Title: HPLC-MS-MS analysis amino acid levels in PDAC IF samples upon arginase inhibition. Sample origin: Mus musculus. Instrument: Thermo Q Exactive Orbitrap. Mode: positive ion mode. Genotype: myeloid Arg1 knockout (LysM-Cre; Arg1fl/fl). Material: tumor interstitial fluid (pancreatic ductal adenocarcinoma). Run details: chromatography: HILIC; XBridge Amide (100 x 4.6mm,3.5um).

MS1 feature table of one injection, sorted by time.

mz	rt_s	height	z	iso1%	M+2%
134.0186	580	5.4e5	-	-	-
120.0031	580	3.1e5	-	-	-
202.9591	580	3.1e5	-	-	-
216.0218	580	1.8e5	-	-	-
123.0527	580	1.8e5	-	-	-
299.0084	581	8.8e5	1	10	-
344.9094	581	4.4e5	-	-	-
328.9526	581	3.2e5	-	-	-
206.0395	581	2.2e5	-	-	-
87.7489	581	2.2e5	-	-	-
354.0082	581	2.2e5	-	-	-
104.4929	581	1.4e5	-	-	-
406.9095	581	1.4e5	-	-	-
309.9369	581	9.2e4	-	-	-
147.0027	581	8.8e4	-	-	-
244.0523	581	8.7e4	-	-	-
492.9414	583	6.0e5	-	-	-
62.9819	583	5.6e5	-	-	-
65.0129	583	2.9e5	-	-	-
123.0027	583	2.0e5	-	-	-
105.0384	583	2.0e5	-	-	-
64.0219	583	1.6e5	-	-	-
433.0283	584	4.1e5	-	-	-
106.0392	584	2.3e5	-	-	-
255.9861	586	2.8e5	-	-	-
410.9558	586	2.1e5	-	-	-
284.0093	586	1.5e5	-	-	-
75.0570	586	1.5e5	-	-	-
187.0631	586	1.3e5	-	-	-
144.0654	586	1.1e5	-	-	-
244.9597	586	1.0e5	-	-	-
186.9837	587	9.0e5	-	-	-
351.0232	587	7.3e5	-	-	-
268.9786	587	7.2e5	-	-	-
490.9620	587	4.3e5	-	-	-
146.0247	587	2.9e5	-	-	-
146.0130	587	2.7e5	-	-	-
228.9830	587	2.4e5	-	-	-
186.9070	587	2.2e5	-	-	-
337.9887	587	1.5e5	-	-	-
186.9253	587	1.4e5	-	-	-
76.4792	587	6.1e4	-	-	-
106.9963	588	9.4e5	-	-	-
326.9565	588	7.6e5	-	-	-
350.9827	588	6.0e5	-	-	-
306.9534	588	5.0e5	-	-	-
146.0126	588	3.0e5	-	-	-
164.9478	588	2.1e5	-	-	-
104.9549	588	2.1e5	-	-	-
105.0384	588	1.8e5	-	-	-
108.2496	588	1.6e5	-	-	-
492.9589	588	1.5e5	-	-	-
92.1100	588	1.4e5	-	-	-
249.0452	588	1.3e5	-	-	-
274.9896	588	7.0e4	-	-	-
410.9383	590	7.3e5	-	-	-
408.9592	590	7.1e5	-	-	-
105.0047	590	4.3e5	-	-	-
187.0241	590	4.0e5	-	-	-
485.9852	590	2.1e5	-	-	-
162.0499	590	2.0e5	-	-	-
164.0291	590	1.8e5	-	-	-
344.9272	590	1.2e5	-	-	-
246.9506	591	5.4e5	-	-	-
269.0217	591	3.4e5	-	-	-
351.0359	591	1.3e5	-	-	-
67.0417	591	9.0e4	-	-	-
104.9687	591	7.1e4	-	-	-
62.9819	593	7.9e5	-	-	-
186.9788	593	3.7e5	-	-	-
224.9509	593	3.5e5	-	-	-
268.9700	593	2.9e5	-	-	-
105.0218	593	1.4e5	-	-	-
268.9616	593	1.4e5	-	-	-
117.0842	593	1.1e5	-	-	-
293.0080	593	1.1e5	-	-	-
62.4864	593	7.7e4	-	-	-
80.9478	594	9.2e5	-	-	-
187.0145	594	2.6e5	-	-	-
104.9559	594	1.9e5	-	-	-
149.0184	594	1.5e5	-	-	-
190.0022	594	1.1e5	-	-	-
127.0863	594	8.9e4	-	-	-
272.9543	594	8.2e4	-	-	-
105.0098	594	6.8e4	-	-	-
64.0298	595	5.5e4	-	-	-
82.9448	597	2.8e5	-	-	-
188.1931	597	2.5e5	-	-	-
185.8111	597	2.4e5	-	-	-
105.4950	597	2.3e5	-	-	-
229.1405	597	1.5e5	-	-	-
187.0197	597	1.3e5	-	-	-
176.0292	597	1.3e5	-	-	-
432.9639	597	1.2e5	-	-	-
162.9506	598	5.5e5	-	-	-
454.9837	598	1.0e5	-	-	-
202.0061	598	9.2e4	-	-	-
376.9666	598	8.2e4	-	-	-
77.0911	598	5.7e4	-	-	-
104.9980	600	3.3e5	-	-	-
148.0229	600	2.5e5	-	-	-
268.8499	600	1.3e5	-	-	-
178.9929	600	1.2e5	-	-	-
245.9575	600	1.1e5	-	-	-
426.9300	600	8.8e4	-	-	-
349.9959	601	4.2e5	-	-	-
136.0060	601	9.6e4	-	-	-
158.1537	601	7.5e4	-	-	-
469.9540	602	2.2e5	-	-	-
75.0570	602	1.6e5	-	-	-
186.9265	602	1.2e5	-	-	-
183.0828	602	1.1e5	-	-	-
290.9778	602	9.9e4	-	-	-
122.9702	602	7.1e4	-	-	-
258.0693	602	5.8e4	-	-	-
268.9701	604	2.0e5	-	-	-
64.9775	604	9.0e4	-	-	-
186.9592	604	7.5e4	-	-	-
146.0128	605	2.6e5	-	-	-
124.9373	605	2.0e5	-	-	-
494.9204	605	9.6e4	-	-	-
249.0449	605	8.7e4	-	-	-
228.9919	605	8.4e4	-	-	-
453.9806	606	9.5e5	-	-	-
267.9930	606	6.8e5	-	-	-
105.0044	606	3.4e5	-	-	-
104.9788	606	3.2e5	-	-	-
186.9647	606	2.9e5	-	-	-
387.9513	606	2.3e5	-	-	-
105.0295	606	2.3e5	-	-	-
146.0139	606	2.0e5	-	-	-
268.9448	606	2.0e5	-	-	-
187.0291	606	1.2e5	-	-	-
187.0630	606	1.0e5	-	-	-
105.0150	606	6.9e4	-	-	-
244.0523	606	6.2e4	-	-	-
390.9934	608	2.1e5	-	-	-
269.0469	608	1.8e5	-	-	-
188.1898	608	1.7e5	-	-	-
271.0685	608	1.5e5	-	-	-
105.4957	608	1.5e5	-	-	-
266.9510	608	1.5e5	-	-	-
104.9635	608	1.2e5	-	-	-
391.9390	608	7.7e4	-	-	-
347.9329	608	7.6e4	-	-	-
63.7778	608	5.7e4	-	-	-
347.9523	608	5.5e4	-	-	-
434.9839	609	5.5e5	-	-	-
350.9179	609	4.1e5	-	-	-
472.9389	609	3.5e5	-	-	-
144.9846	609	2.4e5	-	-	-
121.9743	609	2.1e5	-	-	-
472.9962	609	1.6e5	-	-	-
105.0458	609	1.5e5	-	-	-
450.9571	609	1.4e5	-	-	-
310.9307	609	1.4e5	-	-	-
455.9598	609	1.3e5	-	-	-
64.0216	609	1.3e5	-	-	-
309.9367	609	1.2e5	-	-	-
212.9718	609	1.1e5	-	-	-
406.9672	609	1.1e5	-	-	-
298.1363	609	6.7e4	-	-	-
104.9994	611	3.5e5	-	-	-
105.0384	612	1.4e5	-	-	-
202.9597	612	1.3e5	-	-	-
115.0694	612	1.2e5	-	-	-
186.9716	612	8.7e4	-	-	-
79.0290	614	1.2e5	-	-	-
243.9651	614	1.2e5	-	-	-
497.9658	614	1.2e5	-	-	-
451.9789	614	6.1e4	-	-	-
236.9977	615	6.1e4	-	-	-
106.9505	615	5.9e4	-	-	-
409.9325	615	5.8e4	-	-	-
165.9639	615	5.0e4	-	-	-
332.9515	616	2.0e5	-	-	-
104.0083	616	1.7e5	-	-	-
458.9440	616	1.1e5	-	-	-
130.9577	616	1.0e5	-	-	-
128.9481	616	9.4e4	-	-	-
123.9714	616	7.6e4	-	-	-
105.0304	616	5.3e4	-	-	-
106.9714	618	7.7e5	-	-	-
268.9150	618	4.8e5	-	-	-
376.9411	618	3.4e5	-	-	-
82.9448	618	3.2e5	-	-	-
147.9979	618	2.7e5	-	-	-
75.0570	618	1.8e5	-	-	-
105.0052	618	1.4e5	-	-	-
351.9749	618	1.2e5	-	-	-
411.9698	618	1.1e5	-	-	-
406.9094	618	1.0e5	-	-	-
128.9583	618	9.5e4	-	-	-
361.0190	618	7.6e4	-	-	-
153.0632	618	6.9e4	-	-	-
414.9542	618	6.5e4	-	-	-
228.2317	618	4.4e4	-	-	-
250.9488	619	7.4e5	-	-	-
183.9743	619	4.9e5	-	-	-
210.9561	619	4.8e5	-	-	-
305.9487	619	4.5e5	-	-	-
286.9515	619	3.0e5	-	-	-
329.9668	619	2.8e5	-	-	-
146.9253	619	2.5e5	-	-	-
294.9382	619	2.3e5	-	-	-
129.9567	619	1.8e5	-	-	-
186.9120	619	1.8e5	-	-	-
258.9355	619	1.7e5	-	-	-
490.0196	619	1.5e5	-	-	-
254.1133	619	1.3e5	-	-	-
366.8912	619	1.2e5	-	-	-
310.9124	619	1.1e5	-	-	-
348.9901	619	1.1e5	-	-	-
244.9595	619	1.0e5	-	-	-
436.9619	619	1.0e5	-	-	-
107.9666	619	1.0e5	-	-	-
412.9177	619	8.5e4	-	-	-
187.0108	619	7.4e4	-	-	-
160.9584	619	6.5e4	-	-	-
64.0187	619	6.1e4	-	-	-
80.9930	619	6.0e4	-	-	-
373.9569	619	6.0e4	-	-	-
240.9246	619	5.9e4	-	-	-
488.9132	619	4.5e4	-	-	-
223.9458	621	7.2e5	-	-	-
474.0455	621	5.2e5	-	-	-
266.9226	621	2.6e5	-	-	-
324.9069	621	2.1e5	-	-	-
202.9433	621	2.0e5	-	-	-
98.9186	621	1.3e5	-	-	-
272.9562	621	1.2e5	-	-	-
327.9302	621	1.2e5	-	-	-
167.0581	621	1.1e5	-	-	-
280.0913	621	1.1e5	-	-	-
178.9249	621	9.3e4	-	-	-
250.1776	621	9.2e4	-	-	-
313.9356	621	8.3e4	-	-	-
348.9251	621	8.3e4	-	-	-
268.1881	621	8.0e4	-	-	-
392.9152	621	8.0e4	-	-	-
223.0743	621	6.1e4	-	-	-
476.0245	621	6.1e4	-	-	-
370.9725	621	5.4e4	-	-	-
180.9036	622	7.3e5	-	-	-
284.8884	622	2.6e5	-	-	-
122.9453	622	2.4e5	-	-	-
210.1494	622	2.4e5	-	-	-
350.0318	622	2.3e5	-	-	-
247.9643	622	2.1e5	-	-	-
168.9633	622	1.9e5	-	-	-
408.0162	622	1.9e5	-	-	-
168.9458	622	1.6e5	-	-	-
232.1316	622	1.6e5	-	-	-
134.0687	622	1.5e5	-	-	-
234.9172	622	1.4e5	-	-	-
432.0347	622	1.1e5	-	-	-
226.9042	622	1.1e5	-	-	-
218.9171	622	1.0e5	-	-	-
243.9485	622	9.4e4	-	-	-
250.8913	622	9.3e4	-	-	-
345.9408	622	8.3e4	-	-	-
151.0839	622	7.9e4	-	-	-
265.9305	622	7.5e4	-	-	-
152.0219	622	7.4e4	-	-	-
246.1809	622	7.2e4	-	-	-
296.9176	622	6.8e4	-	-	-
498.0065	622	6.4e4	-	-	-
222.8882	622	6.3e4	-	-	-
300.8623	622	5.7e4	-	-	-
182.9017	622	4.6e4	-	-	-
142.0860	622	4.6e4	-	-	-
367.9977	622	4.5e4	-	-	-
126.1024	624	2.4e5	-	-	-
226.9301	624	2.3e5	-	-	-
265.1112	624	1.1e5	-	-	-
202.8856	624	9.2e4	-	-	-
263.9383	624	9.1e4	-	-	-
366.0057	624	5.9e4	-	-	-
125.0759	624	4.3e4	-	-	-
160.9199	624	4.1e4	-	-	-
80.9537	625	8.8e4	-	-	-
156.0417	625	6.9e4	-	-	-
217.0458	625	6.9e4	-	-	-
206.0635	627	1.0e5	-	-	-
142.0312	627	7.5e4	-	-	-
95.0603	628	4.8e5	1	6	-
283.9666	628	2.4e5	-	-	-
285.9952	628	1.3e5	-	-	-
113.0837	628	7.8e4	-	-	-
266.1594	628	7.0e4	-	-	-
123.0909	628	5.1e4	-	-	-
287.9924	628	5.0e4	-	-	-
220.8962	628	4.6e4	-	-	-
329.9097	628	4.4e4	-	-	-
281.9041	628	4.0e4	-	-	-
326.0134	629	6.5e5	-	-	-
158.9218	629	5.8e5	-	-	-
160.9012	629	5.6e5	-	-	-
223.2729	629	4.0e5	-	-	-
268.0293	629	2.6e5	-	-	-
327.0084	629	1.6e5	-	-	-
211.2728	629	1.6e5	-	-	-
347.9952	629	1.3e5	-	-	-
391.0373	629	1.1e5	-	-	-
339.0370	629	9.6e4	-	-	-
206.0469	629	9.5e4	-	-	-
276.1549	629	8.5e4	-	-	-
249.0448	629	7.6e4	-	-	-
301.9690	629	6.8e4	-	-	-
112.0827	629	6.6e4	-	-	-
278.8804	629	6.5e4	-	-	-
220.0707	629	5.9e4	-	-	-
266.0106	629	5.7e4	-	-	-
207.0522	629	5.7e4	-	-	-
187.1549	629	5.1e4	-	-	-
489.0141	629	4.3e4	-	-	-
217.2293	629	3.7e4	-	-	-
120.0555	629	3.7e4	-	-	-
179.9821	631	6.9e5	-	-	-
305.0267	631	1.9e5	1	15	-
200.1753	631	1.6e5	-	-	-
146.9816	631	1.3e5	-	-	-
196.8774	631	1.2e5	-	-	-
321.9223	631	9.5e4	-	-	-
142.0321	631	8.1e4	-	-	-
239.9198	631	8.0e4	-	-	-
299.9406	631	7.4e4	-	-	-
262.1393	631	6.8e4	-	-	-
266.0760	631	3.9e4	-	-	-
218.8596	631	3.4e4	-	-	-
122.0712	631	3.4e4	-	-	-
129.1021	632	8.3e5	1	7	-
184.9195	632	1.2e5	-	-	-
284.0030	632	1.1e5	-	-	-
143.1177	632	7.6e4	-	-	-
364.9641	632	4.7e4	-	-	-
259.9226	632	4.6e4	-	-	-
305.1565	632	4.3e4	-	-	-
370.0507	632	3.8e4	-	-	-
184.9376	632	3.6e4	-	-	-
304.0316	634	4.2e5	-	-	-
369.0554	634	2.3e5	-	-	-
264.0135	634	2.0e5	-	-	-
206.0448	634	1.1e5	-	-	-
217.1042	634	9.3e4	-	-	-
411.1022	634	8.0e4	-	-	-
363.9691	634	5.6e4	-	-	-
206.0688	634	5.3e4	-	-	-
180.0863	634	5.1e4	-	-	-
143.0234	634	5.0e4	-	-	-
85.0759	634	3.9e4	-	-	-
432.2369	634	3.8e4	-	-	-
81.0447	636	9.7e5	-	-	-
142.0207	636	8.6e4	-	-	-
162.8993	636	7.3e4	-	-	-
184.0579	636	7.0e4	-	-	-
227.2337	636	7.0e4	-	-	-
176.8750	636	5.8e4	-	-	-
342.9825	636	5.0e4	-	-	-
184.0482	636	4.8e4	-	-	-
184.0542	636	4.7e4	-	-	-
94.0524	636	4.3e4	-	-	-
84.0573	636	4.0e4	-	-	-
283.0449	637	2.6e5	-	-	-
341.9871	637	1.7e5	-	-	-
217.9378	637	1.2e5	-	-	-
385.0294	637	7.9e4	-	-	-
188.0077	637	4.8e4	-	-	-
200.8937	637	4.6e4	-	-	-
182.9146	637	4.4e4	-	-	-
324.0581	637	3.7e4	-	-	-
347.0735	638	4.6e5	-	-	-
186.1598	638	2.5e5	-	-	-
162.1122	638	2.2e5	-	-	-
235.2728	638	1.5e5	-	-	-
279.9874	638	1.1e5	-	-	-
198.0884	638	1.1e5	-	-	-
149.0706	638	6.0e4	-	-	-
224.2763	638	5.3e4	-	-	-
181.9804	638	5.3e4	-	-	-
215.2335	638	3.2e4	-	-	-
142.0217	640	7.0e4	-	-	-
353.0258	640	6.2e4	-	-	-
404.2058	640	5.9e4	-	-	-
184.0619	641	1.8e5	-	-	-
160.1331	641	1.6e5	-	-	-
227.2328	641	6.8e4	-	-	-
222.2669	641	6.6e4	-	-	-
146.1174	641	5.3e4	-	-	-
184.1592	641	4.9e4	-	-	-
184.0930	641	4.4e4	-	-	-
176.0919	641	3.7e4	-	-	-
123.0551	643	9.4e5	-	-	-
96.9217	643	4.6e5	-	-	-
242.1260	643	3.3e5	-	-	-
389.1204	643	2.5e5	1	12	-
165.0877	643	1.9e5	-	-	-
228.2199	643	1.4e5	-	-	-
391.0650	643	1.0e5	-	-	-
114.8926	643	1.0e5	-	-	-
